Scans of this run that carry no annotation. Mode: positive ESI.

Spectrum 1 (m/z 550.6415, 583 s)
strong (>30%): 548.7533 548.3246 484.2397 481.8781 431.9454 426.3066 399.0297 386.3295 362.9314 142.0568

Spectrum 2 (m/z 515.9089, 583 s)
strong (>30%): 505.2842 481.7994 382.3043 379.9228 378.9072 362.9229 315.0156 312.9967 259.9171 243.0439

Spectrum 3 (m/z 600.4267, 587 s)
strong (>30%): 598.3967 597.4711 550.7825 533.0605 467.9843 430.9116 270.9843 231.1173 155.0306 84.0386

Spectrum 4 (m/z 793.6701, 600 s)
strong (>30%): 790.8674 782.5405 747.5336 507.1241 481.3468 475.9124 451.1740 319.7388 298.9120 135.0103

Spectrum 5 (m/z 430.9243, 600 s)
strong (>30%): 226.9529 158.9627
medium (5-30%): 392.2814 388.1973 362.9209 324.2520 311.2951 227.9611 213.8529 208.1876

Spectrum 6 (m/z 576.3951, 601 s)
strong (>30%): 573.4294 573.3621 543.3829 533.3596 532.3496 511.3451 508.4470 501.4138 500.2337 276.8994

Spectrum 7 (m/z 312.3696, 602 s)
strong (>30%): 294.1731 293.1297 291.1985 280.0271 253.3000 239.2372 198.1286 146.0787 111.9262 109.1024

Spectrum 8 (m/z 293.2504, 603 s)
strong (>30%): 226.9500 161.1444 160.1353
medium (5-30%): 273.2190 231.1449 187.7839 162.0101 158.9701 90.9784

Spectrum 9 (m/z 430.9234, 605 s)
strong (>30%): 226.9522
medium (5-30%): 429.1999 428.2317 397.2512 324.9979 226.9199 188.8816 158.9648 133.0752 120.1188

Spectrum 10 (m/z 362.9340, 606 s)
strong (>30%): 361.1302 361.0992 360.1696 226.9531 158.9672
medium (5-30%): 361.2353 360.1356 295.0955 226.1652 195.0986

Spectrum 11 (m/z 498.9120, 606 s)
strong (>30%): 226.9518
medium (5-30%): 497.2521 430.9146 429.4885 365.9706 362.9298 295.9438 294.9485 227.9612 173.0758

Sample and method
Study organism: Homo sapiens
Acquired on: maXis
Study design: Skin swabs from many body sites of two healthy volunteers were analysed by LC-MS/MS to map the molecular composition of the skin surface in 3D. Beauty products used by the subjects and blanks are also included.
Data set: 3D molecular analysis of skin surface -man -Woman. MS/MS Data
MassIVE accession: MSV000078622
